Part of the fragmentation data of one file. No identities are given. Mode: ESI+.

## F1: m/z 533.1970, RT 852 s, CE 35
[211.0389,41] / [255.0438,41]
[255.0669,36] / [281.0642,44]
[281.0840,89] / [287.1547,33]
[299.0953,66] / [325.0878,39]
[325.1123,73] / [343.0970,35]
[343.1237,63] / [432.1474,26]
[432.1848,43] / [473.2344,62]
[473.2781,100] / [477.2056,27]
[477.2500,43] / [489.1824,33]
[493.1785,52] / [493.2245,80]
[515.1584,41] / [515.2079,60]

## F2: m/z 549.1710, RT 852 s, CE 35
[227.0133,12] / [271.0415,23]
[297.0585,12] / [303.1289,8]
[315.0466,15] / [315.0699,31]
[341.0607,12] / [341.0872,23]
[359.0697,8] / [359.0985,17]
[373.0712,13] / [373.1021,19]
[385.1162,8] / [447.1164,60]
[447.1559,100] / [448.1598,10]
[473.2776,8] / [493.1785,25]
[493.2244,39] / [505.1562,11]
[531.1316,12] / [531.1819,18]

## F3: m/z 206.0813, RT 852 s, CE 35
[131.0459,100] / [132.0556,7]
[159.1209,3] / [163.0797,4]
[177.9621,2] / [177.9721,9]
[178.0912,3] / [183.0009,2]
[183.0725,2] / [183.0831,2]
[183.9870,2] / [188.0652,3]
[188.0759,3] / [189.0856,3]
[189.0970,3] / [195.9719,5]
[195.9835,5]

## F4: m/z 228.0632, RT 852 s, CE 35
[85.0299,12] / [182.0334,18]
[182.0439,20] / [183.1116,10]
[185.0543,30] / [185.0648,34]
[186.9507,19] / [186.9615,22]
[187.0023,88] / [187.0132,100]
[187.9968,15] / [200.0079,13]
[205.0116,14] / [205.0236,21]
[205.0849,14] / [205.0971,15]
[206.0069,16] / [206.0183,15]
[209.1111,9] / [209.1232,20]
[210.0813,14] / [210.1063,11]

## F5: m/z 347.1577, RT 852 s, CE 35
[148.0759,7] / [172.0424,2]
[186.0845,3] / [186.0951,8]
[204.0555,100] / [204.1065,4]
[205.0394,7] / [205.0517,19]
[205.0711,17] / [222.0652,2]
[222.0790,4] / [285.1651,3]
[286.1492,3] / [288.1107,8]
[288.1313,16] / [329.1320,12]
[329.1573,23] / [329.2194,3]
[330.0161,4] / [330.1163,5]
[330.1407,10] / [330.1573,4]

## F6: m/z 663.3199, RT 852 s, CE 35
[316.1503,5] / [320.1814,24]
[344.1452,13] / [399.1874,5]
[417.1980,13] / [427.1821,24]
[433.2655,17] / [445.1927,88]
[446.1957,9] / [469.1929,3]
[496.2035,27] / [514.2141,65]
[515.2173,8] / [532.2246,100]
[533.2280,12] / [609.2877,6]
[621.0260,4] / [621.2763,9]
[621.5275,4] / [627.2979,40]
[628.3002,5] / [645.3085,30]

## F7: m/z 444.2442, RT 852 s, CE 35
[235.1175,10] / [251.1028,8]
[268.0967,16] / [268.1563,8]
[269.0785,69] / [269.1377,24]
[269.1728,17] / [275.0797,9]
[279.0976,9] / [323.0618,9]
[323.1702,40] / [351.2007,21]
[355.0368,9] / [381.1826,17]
[381.2115,100] / [382.2151,13]
[385.1166,8] / [399.0962,8]
[409.2070,35] / [426.0543,7]
[427.1354,77] / [427.2171,54]

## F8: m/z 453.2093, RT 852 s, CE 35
[259.0836,3] / [259.1008,16]
[277.0930,37] / [277.1123,73]
[277.1309,23] / [277.1495,31]
[277.1663,13] / [277.1852,18]
[278.1156,3] / [393.1909,9]
[393.2232,15] / [394.1938,61]
[394.2269,100] / [395.1956,25]
[395.2291,45] / [425.0543,11]
[425.0908,16] / [435.1058,9]
[435.1419,18] / [435.1787,13]
[443.0639,11] / [443.1028,21]

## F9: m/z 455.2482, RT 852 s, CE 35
[133.0877,35] / [147.0673,20]
[177.1154,31] / [191.0840,15]
[191.0952,37] / [207.1270,30]
[221.1433,18] / [235.1080,33]
[235.1232,71] / [251.1552,24]
[279.1513,62] / [295.1834,20]
[323.1556,35] / [323.1798,66]
[339.2119,25] / [367.1791,47]
[367.2084,80] / [383.2412,17]
[411.2022,25] / [411.2372,44]
[427.2324,62] / [427.2693,100]

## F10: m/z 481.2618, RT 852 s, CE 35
[305.1093,10] / [306.1788,8]
[423.1414,61] / [423.1779,100]
[424.1455,8] / [424.1811,13]
[437.2143,9] / [437.2519,17]

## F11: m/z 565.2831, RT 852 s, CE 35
[389.0932,2] / [389.1929,2]
[389.2295,1] / [407.0653,1]
[534.2001,1] / [556.1945,4]
[556.6948,1] / [565.2826,100]

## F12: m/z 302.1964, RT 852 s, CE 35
[85.0299,10] / [99.0824,52]
[116.0731,12] / [125.0988,5]
[132.1050,9] / [141.0944,42]
[144.1055,30] / [145.0531,10]
[159.0971,43] / [243.1146,73]
[243.1308,100] / [244.1179,7]
[244.1342,7] / [259.1309,6]
[259.1488,6] / [275.0181,5]
[279.9212,7] / [284.0820,5]
[284.1193,6] / [285.1038,5]
[285.1744,16] / [285.1950,16]

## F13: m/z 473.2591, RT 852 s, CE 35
[147.0674,28] / [177.1154,61]
[191.0952,39] / [207.1271,46]
[221.1433,38] / [251.1553,28]
[265.1715,29] / [279.1320,37]
[279.1515,52] / [323.1556,35]
[323.1799,64] / [339.2120,29]
[367.1791,34] / [367.2086,58]
[371.2100,25] / [371.2403,41]
[385.1885,34] / [385.2201,57]
[427.2324,50] / [429.2115,41]
[429.2487,32] / [455.2252,100]

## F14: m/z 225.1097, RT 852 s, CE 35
[100.1121,22] / [114.0662,21]
[150.0914,100] / [165.1023,15]
[166.0322,14] / [170.0964,10]
[180.1018,10] / [181.1199,33]
[190.0861,19] / [196.0756,17]
[197.0926,11] / [203.0028,9]
[203.0341,9] / [206.1024,9]
[206.1177,10] / [207.1015,26]
[207.1133,14] / [207.1380,18]
[208.0430,11] / [208.0971,14]
[208.1080,9] / [208.1332,33]

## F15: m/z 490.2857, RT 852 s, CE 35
[279.1518,2] / [323.1802,2]
[367.2088,3] / [385.2204,2]
[473.2347,100] / [474.2814,14]

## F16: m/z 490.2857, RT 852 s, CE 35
[323.1801,2] / [367.2086,2]
[427.2695,3] / [455.2254,3]
[473.2342,100]

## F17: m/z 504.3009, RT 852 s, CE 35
[177.1154,15] / [235.1081,15]
[235.1231,32] / [279.1320,12]
[279.1515,25] / [323.1555,13]
[323.1799,24] / [367.1791,13]
[367.2084,23] / [371.2404,12]
[385.1884,13] / [385.2202,21]
[427.2323,22] / [427.2693,32]
[429.2113,11] / [429.2489,19]
[455.2252,37] / [455.2662,58]
[459.2977,11] / [474.2813,100]
[487.2131,24] / [487.2572,38]

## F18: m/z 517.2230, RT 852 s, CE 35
[193.0487,20] / [221.0811,27]
[237.0767,34] / [243.1262,25]
[253.1088,17] / [265.1094,67]
[283.1209,50] / [287.1343,19]
[287.1547,15] / [327.1245,14]
[331.1830,23] / [353.1662,19]
[371.1478,19] / [371.1781,18]
[415.1711,55] / [415.2064,22]
[449.2531,16] / [473.2039,33]
[473.2353,100] / [473.2784,39]
[477.2500,37] / [499.1861,13]

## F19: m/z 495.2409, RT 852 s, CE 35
[437.1847,100] / [438.0772,7]
[438.0941,7]

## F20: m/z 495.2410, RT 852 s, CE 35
[437.1764,100] / [438.1005,4]
[438.1207,4]

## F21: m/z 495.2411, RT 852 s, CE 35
[437.2044,100] / [438.1620,7]

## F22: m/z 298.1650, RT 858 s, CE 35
[136.0649,17] / [137.0629,9]
[149.0633,18] / [155.0742,100]
[239.1105,12] / [240.0155,7]
[240.0869,15] / [240.1027,16]
[256.8621,16] / [256.8796,13]
[257.0042,9] / [257.0207,8]
[257.0609,26] / [257.0783,24]
[269.9841,19] / [270.0036,11]
[274.8720,31] / [274.8912,29]
[275.0705,32] / [275.0898,30]
[275.1086,7] / [276.0668,8]

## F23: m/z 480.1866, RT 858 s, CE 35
[203.0627,40] / [203.0747,100]
[204.0661,4] / [204.0781,7]
[286.1318,8] / [286.1520,14]
[287.1191,4] / [287.1387,8]
[288.1481,3] / [288.1676,5]
[304.1056,6] / [304.1412,96]
[304.1820,9] / [305.1097,4]
[305.1447,12] / [305.1670,21]
[379.0837,4] / [379.1150,5]
[400.0838,4]

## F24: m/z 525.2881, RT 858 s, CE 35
[394.2144,24] / [482.2663,100]
[506.2045,35] / [523.7457,37]

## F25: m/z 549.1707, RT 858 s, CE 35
[227.0132,11] / [271.0417,29]
[297.0376,10] / [297.0585,15]
[303.1282,10] / [315.0464,16]
[315.0700,34] / [341.0611,16]
[341.0873,28] / [359.0699,9]
[359.0985,17] / [373.0713,10]
[373.1014,12] / [447.1163,65]
[447.1560,100] / [448.1599,13]
[493.1785,24] / [493.2245,39]
[505.1083,9] / [505.1553,15]
[531.1320,16] / [531.1818,20]

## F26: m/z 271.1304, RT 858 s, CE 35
[183.0725,3] / [183.0831,3]
[196.0799,2] / [196.0915,2]
[205.0847,3] / [205.0972,3]
[218.0921,2] / [218.1055,2]
[249.1257,100] / [250.1110,3]
[250.1283,3]

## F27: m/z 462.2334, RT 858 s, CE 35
[141.0182,15] / [227.1277,100]
[228.1310,8] / [243.0500,9]
[257.0696,7] / [261.0604,39]
[275.0801,15] / [286.0787,8]
[286.1085,18] / [286.1432,10]
[286.2012,78] / [287.0891,17]
[287.1254,22] / [287.2048,8]
[320.1336,10] / [363.9774,17]
[381.9885,23] / [403.1595,52]
[404.1635,5] / [444.1305,6]
[444.2222,55] / [445.2250,6]

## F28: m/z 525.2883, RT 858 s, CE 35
[481.2613,1] / [525.2880,100]

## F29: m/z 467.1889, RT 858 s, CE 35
[291.1085,6] / [407.0444,9]
[407.0801,12] / [408.1716,12]
[408.2066,18] / [409.1635,100]
[409.2243,9] / [410.1667,11]
[410.2022,15] / [422.0082,27]
[422.0448,43] / [425.0546,8]
[425.0910,15] / [450.0018,6]
[450.0412,8]

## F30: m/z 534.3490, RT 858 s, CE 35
[177.1121,3] / [309.1907,3]
[353.2166,2] / [415.2537,4]
[459.2798,4] / [488.2392,2]
[499.2748,4] / [503.3059,100]
[504.3095,12] / [517.2852,12]

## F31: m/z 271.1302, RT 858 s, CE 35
[183.0778,3] / [196.0857,2]
[205.0909,3] / [218.0988,2]
[227.1040,12] / [249.1172,100]
[250.1198,3]

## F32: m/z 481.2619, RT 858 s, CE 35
[423.0922,100]

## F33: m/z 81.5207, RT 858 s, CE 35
[56.9651,100] / [67.5101,18]
[70.0128,9] / [76.5154,23]
[79.0182,62]

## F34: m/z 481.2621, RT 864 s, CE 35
[203.0702,26] / [204.0736,2]
[277.0748,2] / [293.0472,4]
[295.0854,4] / [305.0367,3]
[305.1002,9] / [305.1344,4]
[305.1537,3] / [305.1730,4]
[306.1336,3] / [306.1695,12]
[306.2063,2] / [323.0470,8]
[379.1016,13] / [392.1281,6]
[400.9739,2] / [401.1270,2]
[463.1185,4] / [463.1639,5]
[464.1140,3] / [481.2615,100]

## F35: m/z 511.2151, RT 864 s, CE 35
[207.0581,4] / [233.0602,7]
[233.0751,14] / [251.0867,8]
[277.0842,9] / [277.1035,17]
[303.0984,3] / [303.1202,5]
[321.1074,5] / [321.1316,8]
[365.1313,7] / [365.1607,14]
[379.1770,4] / [409.1892,100]
[410.1574,6] / [410.1925,10]
[423.1696,5] / [423.2058,8]
[454.1886,15] / [454.2301,24]
[467.1941,5] / [467.2341,6]

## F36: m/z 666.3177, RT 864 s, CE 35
[235.1080,7] / [235.1230,14]
[279.1319,8] / [279.1517,16]
[309.1994,7] / [323.1556,7]
[323.1799,14] / [367.1794,8]
[367.2086,14] / [371.2402,8]
[385.1887,7] / [385.2202,12]
[427.2326,13] / [427.2691,22]
[429.2113,8] / [429.2484,13]
[455.2253,34] / [455.2659,54]
[474.2377,64] / [474.2813,100]
[490.2597,7] / [490.3046,10]

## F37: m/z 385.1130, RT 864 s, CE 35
[167.0734,2] / [191.0635,3]
[191.0743,7] / [205.1624,2]
[207.1041,3] / [209.0727,100]
[209.1073,8] / [209.1198,20]
[210.0761,6] / [210.0888,14]
[251.0814,3] / [251.0980,6]
[321.1533,4] / [321.1771,7]
[325.1045,2] / [367.1172,6]
[367.1498,7] / [367.1841,3]
[367.3191,6] / [367.3485,11]

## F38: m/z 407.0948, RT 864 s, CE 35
[231.0682,100] / [231.1046,4]
[232.0567,3] / [232.0716,7]
[349.1670,4] / [349.1944,8]

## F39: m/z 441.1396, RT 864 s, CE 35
[137.0598,34] / [247.0965,4]
[253.0157,4] / [255.0541,7]
[264.1235,6] / [265.0714,3]
[265.1067,100] / [265.1412,19]
[266.0809,4] / [266.1084,9]
[266.1397,4] / [273.0649,3]
[305.0866,12] / [315.1800,11]
[361.0958,5] / [399.9772,5]
[401.1117,8] / [419.1222,6]
[423.1286,3] / [423.1678,8]
[432.1765,21] / [432.6783,9]

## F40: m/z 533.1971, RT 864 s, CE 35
[211.0387,8] / [255.0500,4]
[255.0669,30] / [281.0641,10]
[281.0840,19] / [287.1537,6]
[299.0955,14] / [325.0876,9]
[325.1124,17] / [343.0973,8]
[343.1239,14] / [431.1435,62]
[431.1814,100] / [432.1471,4]
[432.1845,10] / [477.2062,3]
[477.2497,4] / [493.1789,10]
[493.2246,15] / [515.1586,2]
[515.2080,14]

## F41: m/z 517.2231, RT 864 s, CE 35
[195.0642,11] / [237.0763,8]
[239.0768,20] / [239.0922,43]
[243.1262,8] / [265.0911,11]
[265.1091,23] / [283.1007,10]
[283.1208,20] / [287.1545,12]
[309.1147,9] / [309.1374,17]
[327.1244,11] / [327.1490,19]
[415.1709,61] / [415.2062,100]
[416.1745,7] / [416.2102,11]
[477.2054,16] / [477.2498,26]
[499.1859,10] / [499.2324,20]

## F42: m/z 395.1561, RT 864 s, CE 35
[219.0543,14] / [219.0678,32]
[219.0916,7] / [219.1058,20]
[220.0396,3] / [220.0870,8]
[220.1011,16] / [334.1501,3]
[334.1753,10] / [335.1329,5]
[352.1338,57] / [352.1618,100]
[353.1367,8] / [353.1651,13]
[377.1413,6] / [377.1719,7]
[378.0661,11] / [379.1151,52]
[379.1466,91]

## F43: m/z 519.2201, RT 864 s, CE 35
[415.2537,2] / [459.2797,3]
[503.3058,100]

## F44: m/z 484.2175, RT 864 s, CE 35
[307.1152,6] / [308.1186,7]
[308.1855,100] / [309.1670,9]
[309.1888,13] / [327.1094,5]
[342.1152,2] / [405.0371,2]
[424.0085,3] / [425.0572,13]
[443.0678,6] / [466.1745,5]
[467.1952,4]

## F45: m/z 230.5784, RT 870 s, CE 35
[137.0709,4] / [182.0273,6]
[185.0962,12] / [185.1323,4]
[188.9873,5] / [189.0213,4]
[189.0910,7] / [190.0076,8]
[202.0191,14] / [202.0863,4]
[203.0115,10] / [203.0707,7]
[203.1069,6] / [206.9980,15]
[207.0322,9] / [208.0053,5]
[208.0181,13] / [210.0649,18]
[212.1277,5] / [213.0913,11]
[213.1273,8] / [219.0703,100]

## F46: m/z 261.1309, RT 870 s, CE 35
[126.0915,18] / [166.0860,8]
[202.0890,24] / [215.1064,7]
[216.1132,17] / [218.1204,10]
[219.8977,76] / [220.0281,7]
[230.0957,34] / [237.9082,100]
[238.0391,12] / [239.0363,11]
[239.0593,7] / [239.0954,12]
[243.0136,6] / [243.1012,42]
[243.1157,9] / [243.1375,15]
[244.0977,7] / [244.1333,7]
[245.0841,7] / [255.9186,6]

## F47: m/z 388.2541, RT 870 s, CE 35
[149.0231,5] / [177.0546,3]
[195.0651,9] / [195.1015,11]
[211.1302,2] / [212.1341,2]
[213.0909,15] / [307.9264,2]
[331.1725,2] / [345.1526,4]
[346.9171,2] / [364.9281,11]
[371.2274,100] / [372.2312,13]
[382.9392,4]

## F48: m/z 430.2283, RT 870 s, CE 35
[133.0877,3] / [205.1116,6]
[235.1082,3] / [235.1233,7]
[237.1391,3] / [237.1544,8]
[255.1485,5] / [255.1655,10]
[279.1322,3] / [279.1517,6]
[323.1798,3] / [339.1859,10]
[339.2119,17] / [367.1792,13]
[367.2086,21] / [368.2122,3]
[386.1920,23] / [386.2239,39]
[413.1592,12] / [413.1814,100]
[414.1846,9] / [414.2204,15]

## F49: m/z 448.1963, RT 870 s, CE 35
[153.0716,3] / [165.0727,13]
[183.0736,100] / [184.0770,7]
[184.0872,20] / [266.1121,22]
[266.1306,44] / [267.1327,4]
[272.1529,38] / [272.1718,78]
[273.0808,5] / [273.1163,5]
[273.1561,8] / [273.1749,12]
[425.0907,7] / [430.2150,16]
[430.2523,30] / [431.2545,9]
[443.0640,4] / [443.1005,5]

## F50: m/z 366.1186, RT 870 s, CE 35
[161.0597,34] / [188.0554,18]
[189.0890,7] / [190.0862,100]
[191.0703,13] / [191.0898,7]
[191.1042,49] / [206.0659,27]
[273.0583,10] / [276.0557,37]
[278.1199,20] / [301.0707,34]
[301.1470,14] / [301.1914,5]
[302.1751,64] / [303.1783,19]
[307.1157,6] / [319.2018,11]
[321.1227,9] / [343.8816,8]
[348.1055,6] / [349.1287,7]

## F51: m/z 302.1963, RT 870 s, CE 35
[85.0299,10] / [99.0824,49]
[116.0731,13] / [141.0944,39]
[144.1054,29] / [145.0530,10]
[159.0972,58] / [211.1416,13]
[211.1545,14] / [239.1716,10]
[239.1871,10] / [243.1146,100]
[243.1308,33] / [244.1179,7]
[244.1341,8] / [257.1449,16]
[257.1624,15] / [257.1814,7]
[284.0816,8] / [284.1188,7]
[285.1746,21] / [285.1951,65]

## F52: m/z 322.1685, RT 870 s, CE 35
[138.0524,8] / [165.1273,14]
[183.1380,30] / [201.1483,9]
[215.1099,25] / [226.1050,68]
[242.0219,10] / [259.1348,8]
[277.0747,10] / [277.0957,13]
[281.0696,7] / [287.1310,13]
[293.8992,36] / [294.8944,37]
[295.0850,19] / [299.0797,13]
[304.1187,12] / [304.1571,34]
[305.1007,7] / [305.1415,100]
[305.1751,11] / [306.1451,8]

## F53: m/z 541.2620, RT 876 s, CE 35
[189.0458,14] / [233.0607,7]
[233.0750,35] / [277.0843,25]
[277.1034,51] / [303.1192,17]
[321.1080,19] / [321.1318,38]
[347.1213,20] / [347.1490,26]
[365.1044,34] / [365.1324,73]
[365.1588,22] / [391.1774,23]
[435.2040,6] / [453.2179,9]
[482.2832,17] / [497.2003,61]
[497.2471,100] / [498.2057,2]
[498.2505,9]

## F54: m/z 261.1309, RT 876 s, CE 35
[157.1010,5] / [182.0811,5]
[202.0882,5] / [215.0592,37]
[216.0230,12] / [216.1026,5]
[216.1130,7] / [219.8978,61]
[232.0991,6] / [233.0696,100]
[234.0338,9] / [237.8844,6]
[237.9084,70] / [239.0591,7]
[242.1388,11] / [243.0648,8]
[243.1014,17] / [243.1145,7]
[243.1374,14] / [244.0962,10]
[251.0802,24] / [261.1325,6]

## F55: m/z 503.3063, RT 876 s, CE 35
[175.0999,16] / [221.1298,27]
[223.1592,13] / [239.1549,17]
[265.1536,25] / [283.1832,41]
[327.1866,22] / [327.2117,38]
[353.2006,26] / [371.2101,26]
[371.2405,43] / [397.2240,18]
[397.2575,30] / [415.2690,27]
[416.2722,20] / [423.0996,14]
[423.1359,22] / [459.2566,100]
[460.2596,16] / [460.3016,26]
[485.2702,14] / [485.3153,22]

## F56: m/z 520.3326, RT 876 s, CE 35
[503.3274,100] / [504.1341,20]

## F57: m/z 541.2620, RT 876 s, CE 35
[233.0602,15] / [233.0751,33]
[277.0841,25] / [277.1033,52]
[303.1191,15] / [321.1074,21]
[321.1317,36] / [347.1219,13]
[347.1488,26] / [365.1040,28]
[365.1325,57] / [365.1592,21]
[391.1772,15] / [409.1882,14]
[435.2047,11] / [443.0245,12]
[453.1771,11] / [453.2172,16]
[481.0715,12] / [481.1139,13]
[497.2002,65] / [497.2475,100]

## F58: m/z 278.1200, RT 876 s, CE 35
[174.0772,7] / [181.0568,5]
[181.0671,5] / [183.0830,6]
[196.0797,13] / [218.0919,10]
[227.1112,100] / [234.0860,24]
[237.0357,4] / [237.0511,4]
[237.9481,5] / [237.9638,5]
[240.1039,9] / [240.1197,9]
[247.0933,5] / [255.0453,6]
[255.0626,6] / [256.1155,4]
[260.0861,10] / [260.1042,10]
[269.1054,4] / [269.1242,4]

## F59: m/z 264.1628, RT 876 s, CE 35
[77.0055,100] / [94.0320,93]
[130.0498,33] / [134.0088,5]
[144.9807,7] / [158.9963,4]
[164.0374,5] / [170.9962,6]
[205.0019,7] / [223.0276,6]
[223.0635,4] / [241.0383,13]
[241.0746,7] / [241.1282,31]
[242.1286,6] / [246.1124,7]
[246.1509,9] / [246.1852,4]
[247.0950,7] / [247.1078,11]
[247.1323,8] / [248.0917,21]

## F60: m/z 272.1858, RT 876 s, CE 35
[85.0299,20] / [111.0828,12]
[129.0940,5] / [196.1062,13]
[196.1178,14] / [213.1056,100]
[214.1088,6] / [214.1222,28]
[215.1214,13] / [215.1343,14]
[232.9697,7] / [232.9844,8]
[233.0066,3] / [250.1110,3]
[250.1284,4] / [250.8696,3]
[250.8859,3] / [250.9791,6]
[251.1051,8] / [251.1221,7]
[256.0894,3] / [256.1250,3]
